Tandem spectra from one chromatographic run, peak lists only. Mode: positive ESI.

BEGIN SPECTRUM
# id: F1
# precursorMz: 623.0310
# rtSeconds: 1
Product m/z,RA
289.936,0.148
290.930,0.192
331.958,0.153
333.943,0.197
353.959,0.192
393.968,0.184
415.973,0.232
455.994,0.257
456.993,0.150
475.993,0.234
477.991,0.432
540.006,1.000
558.016,0.244
623.032,0.930
END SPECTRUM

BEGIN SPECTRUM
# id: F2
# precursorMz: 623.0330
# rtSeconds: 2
Product m/z,RA
248.981,0.146
333.946,0.159
351.961,0.159
393.968,0.413
413.971,0.168
415.973,0.184
475.988,0.335
476.992,0.131
477.989,0.369
478.988,0.221
540.004,0.914
541.007,0.145
558.012,0.525
623.030,1.000
END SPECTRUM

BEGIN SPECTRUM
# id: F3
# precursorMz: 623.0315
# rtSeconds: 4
Product m/z,RA
289.944,0.312
291.940,0.157
311.950,0.136
331.949,0.194
393.965,0.133
433.988,0.143
455.989,0.140
475.999,0.334
477.987,0.501
478.983,0.146
540.005,1.000
541.015,0.330
558.015,0.215
623.030,0.848
END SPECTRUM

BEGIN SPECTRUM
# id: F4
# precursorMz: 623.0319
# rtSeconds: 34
Product m/z,RA
149.017,0.154
191.957,0.195
351.954,0.184
353.964,0.180
393.971,0.447
413.979,0.158
415.969,0.217
455.982,0.221
475.987,0.211
477.990,0.424
540.005,0.863
541.008,0.399
558.009,0.475
623.032,1.000
END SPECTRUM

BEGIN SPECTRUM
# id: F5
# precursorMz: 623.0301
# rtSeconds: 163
Product m/z,RA
206.971,0.212
227.960,0.183
290.936,0.325
291.941,0.247
333.885,0.204
354.940,0.204
357.698,0.180
413.978,0.202
495.998,0.228
520.005,0.231
540.005,1.000
541.001,0.220
558.014,0.368
623.028,0.861
END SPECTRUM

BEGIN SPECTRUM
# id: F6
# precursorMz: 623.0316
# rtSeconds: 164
Product m/z,RA
244.928,0.161
289.940,0.164
317.021,0.169
341.094,0.186
353.954,0.171
393.979,0.230
455.980,0.210
475.991,0.274
477.985,0.369
492.681,0.159
519.996,0.218
540.004,0.876
550.344,0.169
623.034,1.000
END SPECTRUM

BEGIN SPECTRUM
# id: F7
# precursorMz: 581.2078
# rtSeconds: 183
Product m/z,RA
147.111,0.262
155.081,0.235
156.082,0.177
184.075,0.155
187.106,0.208
191.073,0.150
230.070,0.146
232.054,0.146
263.140,0.144
286.134,0.157
302.101,1.000
303.105,0.375
438.722,0.159
483.272,0.155
END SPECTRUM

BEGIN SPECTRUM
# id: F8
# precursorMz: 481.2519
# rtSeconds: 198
Product m/z,RA
120.081,0.108
121.088,0.098
139.069,0.100
187.105,0.125
190.081,0.117
201.119,0.112
230.141,0.118
252.050,0.142
252.121,1.000
253.121,0.203
270.213,0.105
320.183,0.120
344.115,0.115
382.215,0.108
END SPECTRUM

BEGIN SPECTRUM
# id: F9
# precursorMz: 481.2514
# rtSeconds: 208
Product m/z,RA
139.038,0.131
252.120,1.000
253.124,0.130
END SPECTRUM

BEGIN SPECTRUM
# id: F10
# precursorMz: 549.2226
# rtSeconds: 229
Product m/z,RA
116.071,0.138
116.965,0.146
129.109,0.142
130.048,0.120
139.040,0.160
143.063,0.140
195.013,0.136
218.916,0.140
286.103,1.000
359.230,0.122
416.015,0.126
423.157,0.124
442.147,0.126
546.188,0.120
END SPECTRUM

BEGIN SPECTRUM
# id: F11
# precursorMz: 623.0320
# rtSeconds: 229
Product m/z,RA
120.079,0.163
290.927,0.160
371.957,0.128
391.973,0.137
415.973,0.155
439.184,0.132
455.985,0.165
457.982,0.128
475.996,0.131
477.991,0.406
540.003,1.000
541.012,0.132
558.021,0.231
623.032,0.737
END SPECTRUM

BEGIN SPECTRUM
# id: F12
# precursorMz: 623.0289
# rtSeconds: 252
Product m/z,RA
269.940,0.117
331.955,0.144
349.988,0.106
352.969,0.166
393.966,0.109
415.972,0.118
416.966,0.122
455.985,0.149
458.985,0.119
475.995,0.168
477.988,0.300
540.006,1.000
558.017,0.484
623.030,0.714
END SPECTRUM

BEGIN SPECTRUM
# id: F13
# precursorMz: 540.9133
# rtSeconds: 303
Product m/z,RA
153.000,0.229
200.957,0.130
202.955,0.157
210.067,0.454
352.947,0.902
353.955,0.129
354.945,0.749
379.032,1.000
380.036,0.245
381.030,0.775
382.036,0.222
444.923,0.135
538.914,0.158
540.912,0.319
END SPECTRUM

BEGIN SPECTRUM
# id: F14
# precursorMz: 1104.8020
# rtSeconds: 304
Product m/z,RA
482.945,0.139
541.910,0.097
542.910,0.250
543.921,0.127
560.896,0.282
561.894,0.104
561.993,0.099
562.895,1.000
563.897,0.295
564.894,0.580
565.027,0.092
565.901,0.227
566.899,0.099
580.911,0.125
END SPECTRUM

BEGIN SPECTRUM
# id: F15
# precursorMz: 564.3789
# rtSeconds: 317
Product m/z,RA
136.076,0.385
202.108,0.408
214.154,0.385
325.218,0.484
337.130,0.431
360.999,0.431
366.257,0.561
385.291,0.431
395.072,0.400
425.122,0.400
425.397,0.477
429.066,0.477
469.199,0.431
564.383,1.000
END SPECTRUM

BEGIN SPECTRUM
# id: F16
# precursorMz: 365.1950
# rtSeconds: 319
Product m/z,RA
52.023,0.084
95.081,0.087
135.129,0.086
180.134,0.086
205.886,0.089
217.163,0.372
233.188,1.000
233.218,0.110
234.042,0.090
234.187,0.110
234.207,0.115
234.992,0.090
266.131,0.118
309.215,0.081
END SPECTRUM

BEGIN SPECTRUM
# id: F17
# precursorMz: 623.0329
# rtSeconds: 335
Product m/z,RA
234.298,0.197
262.103,0.195
291.934,0.192
331.958,0.192
332.953,0.177
351.961,0.277
373.962,0.218
455.990,0.290
477.984,0.621
478.090,0.177
540.006,0.987
558.015,0.549
621.417,0.967
623.033,1.000
END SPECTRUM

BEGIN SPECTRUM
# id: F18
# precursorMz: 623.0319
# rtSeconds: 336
Product m/z,RA
113.083,0.133
254.924,0.194
286.008,0.152
289.940,0.196
335.941,0.140
415.971,0.265
418.732,0.150
475.990,0.150
477.984,0.482
540.005,0.802
558.014,0.296
561.890,0.134
621.418,1.000
623.031,0.541
END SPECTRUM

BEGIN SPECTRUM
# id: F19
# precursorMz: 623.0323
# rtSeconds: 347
Product m/z,RA
115.038,0.132
203.134,0.134
264.268,0.223
282.278,0.369
283.282,0.143
349.957,0.185
413.985,0.192
415.969,0.161
477.996,0.348
478.983,0.136
495.992,0.147
540.010,0.661
558.016,0.259
623.033,1.000
END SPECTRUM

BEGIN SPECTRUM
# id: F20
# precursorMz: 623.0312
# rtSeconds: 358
Product m/z,RA
289.944,0.364
309.945,0.191
373.957,0.214
393.970,0.360
413.971,0.179
415.972,0.242
455.981,0.175
475.998,0.525
477.989,0.391
540.005,0.659
541.013,0.358
558.013,0.268
561.023,0.177
623.032,1.000
END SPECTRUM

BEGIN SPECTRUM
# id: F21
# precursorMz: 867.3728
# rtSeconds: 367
Product m/z,RA
437.191,0.089
453.169,1.000
454.170,0.320
455.169,0.138
726.987,0.045
END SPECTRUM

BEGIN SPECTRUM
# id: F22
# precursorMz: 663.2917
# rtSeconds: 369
Product m/z,RA
95.089,0.089
121.100,0.119
129.101,0.097
143.088,0.096
155.012,0.243
215.141,0.090
230.048,0.140
305.001,0.090
337.273,1.000
338.275,0.407
437.192,0.570
493.017,0.097
511.110,0.104
556.203,0.100
END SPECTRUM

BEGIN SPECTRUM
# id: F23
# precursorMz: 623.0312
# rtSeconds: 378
Product m/z,RA
145.100,0.273
173.018,0.205
267.143,0.201
358.101,0.169
361.279,0.269
391.970,0.171
413.978,0.210
455.989,0.273
475.989,0.219
477.991,0.446
540.007,1.000
541.004,0.371
558.009,0.221
623.031,0.852
END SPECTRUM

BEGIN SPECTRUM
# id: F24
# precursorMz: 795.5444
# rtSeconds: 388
Product m/z,RA
117.090,0.294
118.101,0.127
149.029,0.114
168.068,0.121
204.082,0.116
275.206,0.118
284.842,0.114
417.220,0.127
542.344,0.149
611.243,0.184
612.269,0.123
614.459,0.127
628.279,0.116
795.544,1.000
END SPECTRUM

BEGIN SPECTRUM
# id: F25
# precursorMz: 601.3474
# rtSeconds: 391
Product m/z,RA
104.108,0.074
148.995,0.043
263.056,0.047
282.279,0.149
283.280,0.059
322.270,0.044
323.160,1.000
324.161,0.188
339.286,0.077
340.291,0.042
483.248,0.281
484.251,0.062
END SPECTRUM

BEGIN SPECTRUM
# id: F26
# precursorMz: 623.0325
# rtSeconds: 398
Product m/z,RA
194.999,0.337
265.006,0.270
283.020,0.426
322.277,0.261
337.232,0.288
339.288,0.592
393.972,0.337
441.238,0.313
455.992,0.279
477.989,0.420
540.008,0.984
541.008,0.405
621.295,0.528
623.033,1.000
END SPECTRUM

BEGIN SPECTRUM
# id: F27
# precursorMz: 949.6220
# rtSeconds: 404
Product m/z,RA
104.108,0.063
145.183,0.041
184.073,0.077
496.340,1.000
496.425,0.049
497.341,0.379
497.393,0.071
498.345,0.090
518.320,0.208
519.322,0.044
END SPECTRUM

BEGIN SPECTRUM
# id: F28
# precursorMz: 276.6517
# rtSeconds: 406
Product m/z,RA
98.991,0.107
111.013,0.102
134.942,0.110
136.937,0.117
149.022,0.183
150.091,0.100
152.107,0.114
195.096,0.105
213.081,0.096
218.110,0.110
221.111,0.105
224.127,1.000
250.141,0.105
253.811,0.102
END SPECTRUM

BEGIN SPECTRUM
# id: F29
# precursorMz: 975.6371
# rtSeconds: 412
Product m/z,RA
105.112,0.129
123.113,0.104
127.039,0.117
184.070,0.170
259.029,0.113
279.171,0.101
339.302,0.106
496.338,1.000
497.341,0.859
498.359,0.102
502.287,0.214
522.361,0.102
545.341,0.141
971.369,0.106
END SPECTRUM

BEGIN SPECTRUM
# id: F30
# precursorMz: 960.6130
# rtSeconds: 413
Product m/z,RA
104.107,0.128
339.288,0.616
351.243,0.130
462.302,0.139
480.309,1.000
481.309,0.355
482.224,0.236
482.315,0.161
482.359,0.358
483.366,0.188
502.291,0.146
522.352,0.298
523.359,0.174
728.966,0.130
END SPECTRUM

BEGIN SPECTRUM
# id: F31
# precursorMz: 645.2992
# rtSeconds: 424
Product m/z,RA
151.006,0.182
190.053,0.188
286.989,1.000
288.995,0.216
304.995,0.315
329.018,0.225
371.158,0.253
411.241,0.198
426.422,0.198
461.297,0.188
465.237,0.984
466.240,0.519
505.887,0.207
645.298,0.608
END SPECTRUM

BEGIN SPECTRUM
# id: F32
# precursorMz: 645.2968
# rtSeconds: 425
Product m/z,RA
50.960,0.119
129.851,0.134
133.083,0.140
286.989,0.731
287.051,0.117
333.218,0.108
345.204,0.130
351.205,0.130
351.243,0.121
413.808,0.112
459.252,0.108
465.235,1.000
466.242,0.250
645.301,0.263
END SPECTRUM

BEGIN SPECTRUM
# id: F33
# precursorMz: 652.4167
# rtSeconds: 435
Product m/z,RA
86.101,0.082
103.063,0.084
104.109,0.087
165.010,0.084
168.115,0.088
184.075,1.000
185.075,0.123
185.096,0.075
211.102,0.075
264.273,0.144
317.207,0.084
359.189,0.079
489.365,0.098
652.414,0.168
END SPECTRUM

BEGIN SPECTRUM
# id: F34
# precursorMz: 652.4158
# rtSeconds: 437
Product m/z,RA
125.895,0.115
156.095,0.119
163.075,0.108
184.073,1.000
211.052,0.121
214.046,0.108
236.986,0.114
242.285,0.112
275.124,0.112
317.207,0.108
321.235,0.104
419.257,0.106
432.681,0.164
545.101,0.110
END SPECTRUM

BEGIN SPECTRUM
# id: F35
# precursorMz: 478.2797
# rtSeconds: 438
Product m/z,RA
81.071,0.105
109.107,0.088
130.039,0.092
156.995,0.092
158.088,0.108
175.077,0.090
184.075,0.107
285.271,0.103
311.310,0.173
341.303,1.000
422.219,0.088
463.218,0.120
476.210,0.092
478.277,0.303
END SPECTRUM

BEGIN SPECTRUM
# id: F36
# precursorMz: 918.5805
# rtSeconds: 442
Product m/z,RA
142.027,0.128
155.009,0.113
296.325,0.071
341.305,0.437
421.265,0.112
429.251,0.088
463.224,0.120
464.308,0.328
465.314,0.155
481.226,0.237
482.324,1.000
483.328,0.575
484.333,0.120
506.369,0.075
END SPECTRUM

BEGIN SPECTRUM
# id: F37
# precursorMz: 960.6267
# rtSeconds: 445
Product m/z,RA
104.109,0.390
184.078,0.116
233.177,0.114
291.215,0.148
482.323,0.293
506.343,0.118
523.934,0.112
524.374,1.000
525.149,0.197
525.373,0.650
526.279,0.116
546.352,0.333
547.351,0.177
570.318,0.134
END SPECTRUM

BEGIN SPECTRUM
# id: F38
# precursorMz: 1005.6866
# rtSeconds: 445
Product m/z,RA
104.106,0.159
105.112,0.092
129.100,0.094
184.071,0.080
243.254,0.110
479.271,0.103
524.372,1.000
525.373,0.564
526.376,0.173
546.351,0.475
547.358,0.117
548.358,0.131
601.524,0.082
926.498,0.092
END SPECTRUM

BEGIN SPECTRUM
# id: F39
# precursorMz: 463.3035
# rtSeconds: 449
Product m/z,RA
129.070,0.106
156.075,0.098
184.076,0.104
194.995,0.091
219.181,0.091
263.121,0.118
265.266,0.093
272.148,0.137
314.151,0.081
386.264,0.109
406.253,0.088
421.180,0.098
421.213,0.086
463.300,1.000
END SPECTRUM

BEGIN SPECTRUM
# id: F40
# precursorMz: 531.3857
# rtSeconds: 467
Product m/z,RA
191.019,0.106
193.116,0.133
201.105,0.118
204.110,0.124
256.148,0.110
279.158,0.106
293.169,0.106
319.227,0.127
333.142,0.106
365.192,0.106
379.205,0.124
514.355,0.112
529.669,0.133
531.387,1.000
END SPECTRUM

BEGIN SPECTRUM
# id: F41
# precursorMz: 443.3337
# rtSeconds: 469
Product m/z,RA
81.071,0.079
82.074,0.076
102.092,0.161
108.081,0.102
109.098,0.078
132.076,0.083
149.097,0.084
181.124,0.077
182.130,0.089
208.200,0.077
284.264,0.077
293.057,0.079
341.331,0.096
443.333,1.000
END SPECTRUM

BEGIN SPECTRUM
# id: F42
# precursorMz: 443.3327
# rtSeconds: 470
Product m/z,RA
95.089,0.095
137.089,0.110
159.933,0.095
181.121,0.149
184.069,0.095
186.073,0.095
187.146,0.093
227.175,0.116
283.265,0.135
296.288,0.097
340.323,0.138
341.331,0.145
439.443,0.097
443.333,1.000
END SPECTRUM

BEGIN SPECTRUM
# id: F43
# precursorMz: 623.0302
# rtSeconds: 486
Product m/z,RA
123.080,0.121
125.992,0.135
309.954,0.172
331.953,0.210
351.943,0.135
393.967,0.151
399.188,0.133
415.968,0.130
441.441,0.155
477.983,0.229
540.007,0.359
558.011,0.258
621.451,0.130
623.028,1.000
END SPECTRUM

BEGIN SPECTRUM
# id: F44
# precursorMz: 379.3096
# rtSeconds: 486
Product m/z,RA
86.097,0.105
102.095,0.120
143.086,0.080
184.071,0.083
195.096,0.082
212.116,0.085
221.027,0.080
244.213,0.095
245.161,0.090
306.151,0.089
318.240,0.092
347.301,0.092
377.226,0.154
379.312,1.000
END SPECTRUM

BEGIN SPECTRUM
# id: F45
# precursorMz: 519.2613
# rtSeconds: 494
Product m/z,RA
115.054,0.102
123.113,0.105
137.100,0.105
195.135,0.108
234.837,0.138
237.093,0.105
241.092,0.110
251.043,0.151
307.113,0.174
361.242,0.107
363.178,0.291
425.392,0.158
436.244,0.110
519.260,1.000
END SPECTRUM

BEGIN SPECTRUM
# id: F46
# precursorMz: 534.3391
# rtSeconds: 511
Product m/z,RA
89.064,0.122
154.083,0.089
184.066,0.087
190.125,0.082
222.110,0.163
232.178,0.086
250.110,0.083
261.148,0.082
299.076,0.095
362.160,0.083
365.371,0.115
378.184,0.080
422.212,0.305
534.343,1.000
END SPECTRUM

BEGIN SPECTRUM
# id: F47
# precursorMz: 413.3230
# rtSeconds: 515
Product m/z,RA
77.038,0.068
126.065,0.083
135.078,0.059
152.068,0.055
153.053,0.065
162.078,0.097
172.065,0.138
184.075,0.171
203.112,0.065
251.237,0.079
264.318,0.058
265.272,0.056
327.070,0.060
413.323,1.000
END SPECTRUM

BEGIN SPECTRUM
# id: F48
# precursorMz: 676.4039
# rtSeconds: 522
Product m/z,RA
184.072,0.233
239.160,0.124
260.164,0.131
306.169,0.183
335.217,0.141
425.278,0.230
495.265,0.157
527.288,0.141
551.331,0.126
556.358,0.167
564.289,0.137
581.243,0.146
637.313,0.185
676.399,1.000
END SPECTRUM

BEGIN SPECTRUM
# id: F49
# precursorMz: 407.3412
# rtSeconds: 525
Product m/z,RA
120.014,0.068
125.003,0.080
135.002,0.063
164.931,0.062
166.069,0.059
184.072,0.168
235.931,0.057
259.201,0.068
261.742,0.056
264.268,0.096
265.275,0.074
297.706,0.055
353.291,0.056
407.342,1.000
END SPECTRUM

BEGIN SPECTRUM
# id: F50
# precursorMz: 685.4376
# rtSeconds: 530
Product m/z,RA
165.059,0.131
184.073,0.632
258.118,0.131
327.074,0.172
380.163,0.200
389.278,0.129
400.198,0.147
435.287,0.131
459.276,0.129
607.433,0.218
608.441,0.135
629.501,0.151
664.475,0.131
685.436,1.000
END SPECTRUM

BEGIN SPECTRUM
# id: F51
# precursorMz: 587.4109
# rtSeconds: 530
Product m/z,RA
174.129,0.214
216.144,0.160
234.145,0.212
249.105,0.185
260.121,0.192
262.146,0.244
280.153,0.481
281.150,0.331
298.164,0.190
421.258,0.554
422.261,0.190
530.353,0.237
531.354,0.165
587.413,1.000
END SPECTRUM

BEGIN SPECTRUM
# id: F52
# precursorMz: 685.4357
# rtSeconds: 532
Product m/z,RA
83.088,0.165
156.139,0.124
184.073,0.915
207.137,0.134
261.170,0.124
270.324,0.140
353.287,0.130
399.216,0.124
552.331,0.140
609.517,0.159
629.408,0.305
634.252,0.142
681.421,0.138
685.433,1.000
END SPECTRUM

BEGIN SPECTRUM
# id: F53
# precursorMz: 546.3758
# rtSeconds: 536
Product m/z,RA
217.169,0.085
225.076,0.143
276.161,0.259
322.126,0.087
322.160,0.149
392.248,0.079
416.233,0.134
434.253,0.388
435.248,0.150
436.227,0.110
437.211,0.208
489.317,0.090
544.380,0.158
546.373,1.000
END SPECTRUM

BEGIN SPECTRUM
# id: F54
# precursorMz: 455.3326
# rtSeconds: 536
Product m/z,RA
79.052,0.127
85.031,0.160
105.069,0.127
109.063,0.145
123.084,0.134
125.102,0.127
130.068,0.143
131.027,0.130
151.072,0.136
156.070,0.123
181.050,0.160
268.240,0.156
438.355,0.125
455.335,1.000
END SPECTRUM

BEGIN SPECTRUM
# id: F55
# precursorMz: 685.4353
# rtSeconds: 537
Product m/z,RA
164.092,0.041
184.072,0.183
198.154,0.038
242.283,0.046
265.784,0.038
378.188,0.047
379.227,0.061
431.255,0.048
552.328,0.044
553.336,0.044
607.434,0.056
608.444,0.046
609.388,0.040
685.433,1.000
END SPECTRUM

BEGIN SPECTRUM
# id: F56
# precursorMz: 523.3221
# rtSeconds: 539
Product m/z,RA
87.044,0.094
104.105,0.089
124.070,0.105
136.066,0.134
150.093,0.101
190.125,0.094
251.137,0.096
254.139,0.108
264.121,0.281
339.400,0.094
400.380,0.089
433.317,0.089
521.309,0.091
523.321,1.000
END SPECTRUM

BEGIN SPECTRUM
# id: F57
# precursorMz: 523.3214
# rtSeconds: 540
Product m/z,RA
133.101,0.104
155.011,0.120
179.095,0.105
182.119,0.104
184.074,0.110
189.111,0.107
190.121,0.210
193.085,0.174
264.120,0.182
293.165,0.107
307.118,0.125
335.201,0.104
391.252,0.117
523.323,1.000
END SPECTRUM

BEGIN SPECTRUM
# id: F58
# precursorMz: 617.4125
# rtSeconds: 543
Product m/z,RA
164.077,0.134
184.073,0.321
217.108,0.138
261.144,0.138
294.124,0.141
305.177,0.171
334.125,0.244
396.270,0.143
417.268,0.147
477.315,0.235
505.288,0.156
506.290,0.149
557.393,0.218
617.412,1.000
END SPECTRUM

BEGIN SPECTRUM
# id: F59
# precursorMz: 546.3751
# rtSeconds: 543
Product m/z,RA
81.073,0.216
91.056,0.184
304.157,0.214
320.107,0.188
322.157,0.246
365.143,0.167
432.242,0.261
433.229,0.199
434.251,0.489
435.257,0.162
448.338,0.182
543.384,0.179
544.363,0.250
546.375,1.000
END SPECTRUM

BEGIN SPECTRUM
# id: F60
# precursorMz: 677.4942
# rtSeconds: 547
Product m/z,RA
117.091,0.374
146.109,0.176
175.132,0.460
176.139,0.184
186.073,0.208
204.153,0.182
233.180,0.203
234.179,0.292
367.258,0.179
495.260,0.187
535.479,0.245
607.387,0.226
663.455,1.000
675.478,0.189
END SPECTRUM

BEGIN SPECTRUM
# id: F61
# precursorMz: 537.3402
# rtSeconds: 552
Product m/z,RA
191.104,0.396
193.047,0.214
213.076,0.399
236.125,0.403
254.138,0.428
264.268,0.301
278.136,0.227
284.295,0.203
296.145,0.223
363.173,0.198
397.368,0.240
425.216,0.229
522.527,0.249
537.339,1.000
END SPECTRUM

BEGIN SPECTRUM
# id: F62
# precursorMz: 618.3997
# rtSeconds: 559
Product m/z,RA
154.057,0.234
211.098,0.558
285.091,0.231
294.131,0.426
335.219,0.561
365.190,0.340
421.253,0.350
475.996,0.277
505.287,0.426
540.006,0.363
558.374,0.297
616.374,0.248
616.572,0.271
618.395,1.000
END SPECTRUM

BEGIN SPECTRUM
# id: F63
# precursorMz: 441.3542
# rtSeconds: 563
Product m/z,RA
106.049,0.064
111.115,0.064
120.081,0.100
125.024,0.061
133.062,0.071
173.131,0.070
189.029,0.068
190.122,0.060
222.219,0.064
238.205,0.062
410.265,0.061
432.085,0.059
439.334,0.090
441.355,1.000
END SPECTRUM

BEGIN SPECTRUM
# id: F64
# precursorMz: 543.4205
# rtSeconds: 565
Product m/z,RA
139.076,0.208
156.066,0.272
163.075,0.177
183.065,0.819
185.081,0.237
212.128,0.237
240.116,0.222
258.133,0.397
286.199,0.258
296.204,0.179
370.256,0.239
371.264,0.200
482.382,0.351
543.425,1.000
END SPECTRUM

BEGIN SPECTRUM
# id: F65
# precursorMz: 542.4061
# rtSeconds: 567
Product m/z,RA
156.064,0.638
165.128,0.380
174.076,0.365
183.065,0.675
185.083,0.675
223.104,0.354
240.118,0.476
258.134,0.605
258.188,0.321
310.200,0.432
370.257,0.498
432.242,0.521
482.381,1.000
483.393,0.365
END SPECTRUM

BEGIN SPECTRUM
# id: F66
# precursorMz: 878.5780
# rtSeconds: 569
Product m/z,RA
415.174,0.470
471.236,0.714
472.230,0.240
527.301,0.756
528.302,0.204
563.222,0.192
581.240,1.000
582.237,0.214
583.359,0.268
619.285,0.268
637.302,0.272
675.352,0.181
693.364,0.331
749.430,0.266
END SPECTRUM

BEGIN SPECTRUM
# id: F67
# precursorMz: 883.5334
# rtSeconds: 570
Product m/z,RA
99.120,0.139
180.148,0.122
184.074,0.202
185.080,0.132
275.144,0.130
322.803,0.124
327.200,0.151
402.185,0.155
471.263,0.165
581.250,0.250
582.229,0.130
619.471,0.132
655.346,0.124
883.537,1.000
END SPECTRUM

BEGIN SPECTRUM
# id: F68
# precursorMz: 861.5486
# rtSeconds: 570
Product m/z,RA
184.073,0.736
197.072,0.226
415.172,0.550
471.237,0.802
472.250,0.328
527.297,1.000
528.305,0.458
563.228,0.311
564.220,0.181
581.235,0.309
620.295,0.209
637.290,0.190
675.344,0.190
731.397,0.331
END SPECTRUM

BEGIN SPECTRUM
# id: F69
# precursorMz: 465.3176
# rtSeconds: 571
Product m/z,RA
92.982,0.164
109.105,0.146
129.095,0.183
137.058,0.155
141.054,0.290
174.985,0.144
183.063,0.267
184.073,0.155
207.069,0.153
353.191,0.463
354.196,0.164
424.331,0.153
463.302,0.500
465.318,1.000
END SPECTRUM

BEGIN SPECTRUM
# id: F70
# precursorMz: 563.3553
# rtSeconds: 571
Product m/z,RA
151.072,0.237
177.087,0.253
197.081,0.622
249.111,0.250
258.133,0.190
258.204,0.210
282.278,0.230
310.310,0.208
379.201,0.246
391.210,0.403
503.334,0.318
505.347,0.199
561.325,0.286
563.355,1.000
END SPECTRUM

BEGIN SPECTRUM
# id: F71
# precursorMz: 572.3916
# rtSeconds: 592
Product m/z,RA
177.088,0.141
193.119,0.119
202.124,0.107
220.137,0.104
248.127,0.213
266.137,0.220
288.116,0.106
309.201,0.112
400.247,0.109
460.265,0.228
512.368,0.202
569.427,0.169
570.438,0.132
572.391,1.000
END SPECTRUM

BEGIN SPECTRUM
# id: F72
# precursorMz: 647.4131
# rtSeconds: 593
Product m/z,RA
235.130,0.276
263.127,0.308
264.266,0.319
281.136,0.340
299.140,0.147
312.327,0.178
336.216,0.162
475.269,0.173
538.343,0.256
539.343,0.170
587.393,0.284
644.422,0.208
645.452,0.194
647.413,1.000
END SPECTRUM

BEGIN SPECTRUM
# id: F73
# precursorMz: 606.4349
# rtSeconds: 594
Product m/z,RA
213.109,0.332
217.121,0.655
235.136,0.511
258.148,0.979
276.160,0.859
322.165,0.733
336.180,0.950
364.180,0.307
425.391,0.323
434.290,0.784
435.296,0.322
494.310,0.311
603.404,0.273
606.435,1.000
END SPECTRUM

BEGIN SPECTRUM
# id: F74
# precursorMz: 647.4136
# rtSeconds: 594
Product m/z,RA
157.125,0.180
235.133,0.403
236.135,0.248
251.096,0.165
268.257,0.178
281.136,0.233
312.324,1.000
338.342,0.183
413.275,0.173
538.333,0.368
539.336,0.212
644.410,0.218
645.438,0.250
647.417,0.955
END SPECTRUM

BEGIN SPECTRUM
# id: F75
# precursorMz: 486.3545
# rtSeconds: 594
Product m/z,RA
86.031,0.151
122.107,0.192
170.147,0.145
189.158,0.200
196.169,0.151
203.171,0.153
259.051,0.159
278.195,0.145
373.237,0.145
374.228,0.227
375.229,0.159
376.223,0.142
451.353,0.192
486.352,1.000
END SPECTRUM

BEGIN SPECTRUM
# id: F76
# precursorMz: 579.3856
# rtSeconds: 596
Product m/z,RA
157.097,0.088
166.087,0.078
174.147,0.106
213.860,0.079
242.283,0.116
253.099,0.086
355.142,0.129
391.222,0.084
413.275,0.099
467.260,0.318
468.267,0.131
523.311,0.106
577.375,0.454
579.386,1.000
END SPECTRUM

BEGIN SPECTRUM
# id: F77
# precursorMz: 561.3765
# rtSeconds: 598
Product m/z,RA
93.074,0.175
177.047,0.153
193.124,0.159
197.078,0.148
235.135,0.166
237.110,0.250
238.120,0.203
310.306,0.162
419.342,0.148
446.265,0.146
515.333,0.212
558.395,0.148
559.384,0.451
561.374,1.000
END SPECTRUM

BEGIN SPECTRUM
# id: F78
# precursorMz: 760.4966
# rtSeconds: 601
Product m/z,RA
145.999,0.072
184.073,1.000
185.076,0.078
263.082,0.096
265.104,0.122
283.123,0.079
320.153,0.083
603.539,0.070
621.480,0.065
623.497,0.076
700.473,0.105
756.560,0.098
758.492,0.078
760.499,0.449
END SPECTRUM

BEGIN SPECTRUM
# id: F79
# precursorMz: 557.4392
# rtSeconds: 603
Product m/z,RA
111.080,0.036
211.128,0.032
265.276,0.062
340.357,0.033
363.176,0.044
375.167,0.034
446.291,0.033
478.812,0.035
492.245,0.035
492.717,0.034
555.196,0.033
555.377,0.037
555.446,0.035
557.437,1.000
END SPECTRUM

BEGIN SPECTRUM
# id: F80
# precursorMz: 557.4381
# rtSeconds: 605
Product m/z,RA
109.097,0.041
122.107,0.046
135.115,0.067
213.090,0.080
226.097,0.051
256.256,0.046
264.277,0.056
266.287,0.062
284.282,0.051
317.177,0.044
383.216,0.043
496.356,0.048
555.352,0.066
557.439,1.000
END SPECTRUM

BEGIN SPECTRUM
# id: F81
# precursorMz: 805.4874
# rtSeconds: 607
Product m/z,RA
184.073,0.133
415.175,1.000
416.178,0.206
471.238,0.637
472.240,0.266
527.298,0.596
528.301,0.312
563.227,0.174
564.226,0.088
581.233,0.144
619.286,0.125
675.353,0.107
676.349,0.092
731.411,0.104
END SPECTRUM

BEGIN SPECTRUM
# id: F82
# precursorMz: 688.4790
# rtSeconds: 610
Product m/z,RA
118.089,0.073
205.085,0.149
233.080,0.104
234.147,0.104
251.092,0.113
308.148,0.071
325.163,0.100
380.220,0.067
460.266,0.079
516.322,0.099
576.356,0.093
628.442,0.155
686.455,0.204
688.474,1.000
END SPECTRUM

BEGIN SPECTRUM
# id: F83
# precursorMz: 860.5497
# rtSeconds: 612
Product m/z,RA
415.175,0.414
416.176,0.106
471.238,0.388
472.239,0.103
527.300,0.269
563.225,0.111
581.239,0.160
619.288,0.122
675.349,0.107
676.355,0.113
732.414,0.092
800.523,0.108
858.534,0.100
860.553,1.000
END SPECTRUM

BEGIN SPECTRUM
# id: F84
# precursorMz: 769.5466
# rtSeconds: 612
Product m/z,RA
184.073,0.399
265.107,0.177
288.156,0.244
316.154,0.277
332.149,0.231
334.163,0.961
335.170,0.335
352.178,1.000
353.178,0.403
362.225,0.285
408.238,0.838
409.247,0.183
712.473,0.182
767.510,0.355
END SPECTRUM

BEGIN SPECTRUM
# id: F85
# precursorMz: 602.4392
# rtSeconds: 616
Product m/z,RA
225.076,0.521
227.090,0.132
244.135,0.114
360.186,0.086
378.192,0.090
433.251,0.084
488.299,0.168
490.314,0.335
491.313,0.101
493.279,0.181
494.280,0.145
545.375,0.167
600.423,0.647
602.440,1.000
END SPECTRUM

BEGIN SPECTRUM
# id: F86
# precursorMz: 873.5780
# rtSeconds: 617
Product m/z,RA
125.093,0.122
184.083,0.093
264.266,0.144
287.688,0.099
319.202,0.131
536.505,0.112
698.537,0.093
791.572,0.129
792.581,0.112
813.560,0.202
814.563,0.189
815.561,0.186
870.596,0.125
873.575,1.000
END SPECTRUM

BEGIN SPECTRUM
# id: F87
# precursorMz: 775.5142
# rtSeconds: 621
Product m/z,RA
184.074,0.746
203.127,0.308
260.163,0.329
323.213,0.206
334.164,0.386
350.159,0.352
433.238,0.280
718.479,0.301
720.487,0.224
757.551,0.201
771.537,0.229
772.499,0.630
773.519,0.661
775.511,1.000
END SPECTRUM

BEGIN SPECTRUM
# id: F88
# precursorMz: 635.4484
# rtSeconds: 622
Product m/z,RA
182.089,0.055
231.153,0.052
264.266,0.155
277.211,0.055
313.197,0.084
409.182,0.086
411.160,0.060
411.202,0.090
521.310,0.281
522.311,0.159
523.324,0.240
524.327,0.076
633.432,0.600
635.450,1.000
END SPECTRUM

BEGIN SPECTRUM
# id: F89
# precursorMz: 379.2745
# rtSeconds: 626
Product m/z,RA
135.081,0.140
140.023,0.149
169.079,0.144
182.095,0.175
184.058,0.140
206.090,0.135
210.088,0.163
211.084,0.451
220.097,0.137
224.092,0.163
243.177,0.170
248.134,0.151
364.062,0.147
379.274,1.000
END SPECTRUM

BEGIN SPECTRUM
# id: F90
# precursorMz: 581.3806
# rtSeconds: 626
Product m/z,RA
123.118,0.150
161.129,0.141
163.113,0.171
181.091,0.163
262.107,0.331
264.119,0.441
469.257,0.359
471.243,0.131
483.311,0.133
497.283,0.146
519.376,0.145
539.322,0.135
541.330,0.243
581.382,1.000
END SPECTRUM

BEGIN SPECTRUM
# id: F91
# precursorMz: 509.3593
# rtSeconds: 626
Product m/z,RA
84.045,0.115
91.052,0.115
123.115,0.124
135.074,0.112
181.051,0.106
202.150,0.082
254.820,0.085
261.119,0.096
279.158,0.088
283.266,0.116
381.322,0.091
397.226,0.135
507.442,0.088
509.359,1.000
END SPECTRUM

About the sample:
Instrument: maXis
Run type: blank
Study: CF Strains ASM Media
